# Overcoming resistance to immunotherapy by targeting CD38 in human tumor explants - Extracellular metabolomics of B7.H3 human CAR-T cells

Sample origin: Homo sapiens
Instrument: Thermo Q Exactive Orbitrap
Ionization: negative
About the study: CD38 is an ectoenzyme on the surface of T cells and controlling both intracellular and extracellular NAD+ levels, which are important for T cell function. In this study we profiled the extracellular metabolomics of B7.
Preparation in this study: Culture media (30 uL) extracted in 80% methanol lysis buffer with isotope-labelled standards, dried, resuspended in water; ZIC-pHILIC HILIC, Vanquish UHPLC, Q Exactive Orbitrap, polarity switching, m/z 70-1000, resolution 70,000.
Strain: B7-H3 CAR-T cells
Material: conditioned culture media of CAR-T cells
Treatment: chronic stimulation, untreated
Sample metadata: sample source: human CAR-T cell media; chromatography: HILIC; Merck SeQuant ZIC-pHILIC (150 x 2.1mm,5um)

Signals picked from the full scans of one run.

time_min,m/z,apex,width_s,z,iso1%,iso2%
5.41,130.080,9.4e5,21,-,-,-
5.41,247.062,4.1e5,11,-,-,-
5.41,126.056,2.6e5,10,-,-,-
5.41,272.882,2.3e5,32,-,-,-
5.43,328.980,1.7e6,13,1,11,-
5.43,302.056,1.7e6,10,1,10,39
5.43,278.124,8.1e5,11,-,-,-
5.43,111.008,7.4e5,15,-,-,-
5.43,130.128,7.0e5,6,-,-,-
5.43,75.009,7.0e5,23,-,-,-
5.43,183.006,5.8e5,11,-,-,-
5.43,160.061,4.6e5,18,-,-,-
5.43,130.102,4.1e5,7,-,-,-
5.43,190.050,3.4e5,23,-,-,-
5.43,118.039,3.0e5,10,-,-,-
5.43,180.103,2.4e5,11,-,-,-
5.43,256.093,2.2e5,16,-,-,-
5.43,210.025,2.2e5,9,-,-,-
5.45,237.124,2.4e6,99,-,-,-
5.45,250.007,1.0e6,11,-,-,-
5.45,165.040,5.9e5,21,-,-,-
5.45,327.984,4.7e5,10,-,-,-
5.45,124.040,3.9e5,22,-,-,-
5.45,130.098,3.0e5,14,-,-,-
5.45,357.046,2.7e5,29,-,-,-
5.45,226.075,2.0e5,17,-,-,-
5.47,132.091,2.1e6,16,-,-,-
5.47,146.045,1.2e6,54,-,-,-
5.47,302.068,7.0e5,11,-,-,-
5.47,136.101,6.5e5,16,-,-,-
5.47,448.162,5.3e5,11,-,-,-
5.47,99.008,4.8e5,21,-,-,-
5.47,207.077,3.7e5,14,-,-,-
5.47,143.107,3.7e5,154,-,-,-
5.47,289.056,3.1e5,36,-,-,-
5.47,152.035,2.3e5,21,-,-,-
5.47,406.958,2.2e5,8,-,-,-
5.47,99.020,2.1e5,97,-,-,-
5.47,300.039,2.1e5,23,-,-,-
5.49,173.026,4.0e5,15,-,-,-
5.49,116.928,4.0e5,25,-,-,-
5.49,137.024,3.9e5,34,-,-,-
5.49,237.061,2.7e5,15,-,-,-
5.49,139.975,2.5e5,140,-,-,-
5.49,323.156,2.2e5,14,-,-,-
5.51,131.084,1.8e6,13,-,-,-
5.51,103.015,1.1e6,11,-,-,-
5.51,217.052,7.7e5,24,-,-,-
5.51,158.082,6.0e5,24,-,-,-
5.51,463.035,5.6e5,32,-,-,-
5.51,390.157,5.3e5,15,-,-,-
5.51,317.101,3.0e5,13,-,-,-
5.51,88.040,2.9e5,24,-,-,-
5.51,267.034,2.4e5,9,-,-,-
5.51,105.019,2.3e5,54,-,-,-
5.51,216.056,2.1e5,28,-,-,-
5.51,177.040,2.0e5,29,-,-,-
5.53,263.022,1.8e6,22,1,9,-
5.53,244.063,1.2e6,21,-,-,-
5.53,189.064,5.1e5,11,-,-,-
5.53,242.139,3.7e5,18,-,-,-
5.53,150.023,3.7e5,29,-,-,-
5.53,96.969,3.6e5,57,-,-,-
5.55,130.095,7.6e5,16,-,-,-
5.55,240.028,3.6e5,15,-,-,-
5.55,183.029,2.9e5,37,-,-,-
5.55,218.066,2.7e5,18,-,-,-
5.55,276.044,2.5e5,20,-,-,-
5.57,103.040,1.8e6,28,-,-,-
5.57,89.022,1.6e6,7,-,-,-
5.57,100.985,1.4e6,197,-,-,-
5.57,198.149,1.0e6,20,-,-,-
5.57,283.163,9.9e5,18,1,21,-
5.57,170.079,7.2e5,16,-,-,-
5.57,188.092,3.7e5,11,-,-,-
5.57,162.960,2.7e5,44,-,-,-
5.57,324.092,2.2e5,15,-,-,-
5.57,392.959,2.1e5,10,-,-,-
5.59,166.054,2.1e6,249,1,9,-
5.59,115.020,2.1e6,9,-,-,-
5.59,130.047,9.8e5,21,-,-,-
5.59,258.920,6.9e5,44,-,-,-
5.59,89.002,6.7e5,18,-,-,-
5.59,221.154,3.2e5,22,-,-,-
5.59,256.046,2.3e5,15,-,-,-
5.59,290.982,2.2e5,10,-,-,-
5.59,230.052,2.1e5,13,-,-,-
5.61,89.015,4.8e5,15,-,-,-
5.61,123.902,3.9e5,42,-,-,-
5.61,265.057,2.3e5,30,-,-,-
5.62,187.031,8.8e5,29,-,-,-
5.62,233.083,3.1e5,24,-,-,-
5.62,272.882,2.1e5,7,-,-,-
5.64,201.057,1.6e6,26,1,11,-
5.64,156.103,4.6e5,32,-,-,-
5.64,174.077,2.5e5,8,-,-,-
5.64,173.957,2.2e5,37,-,-,-
5.64,100.040,2.1e5,10,-,-,-
5.66,187.048,2.2e6,14,-,-,-
5.66,463.072,3.3e5,41,-,-,-
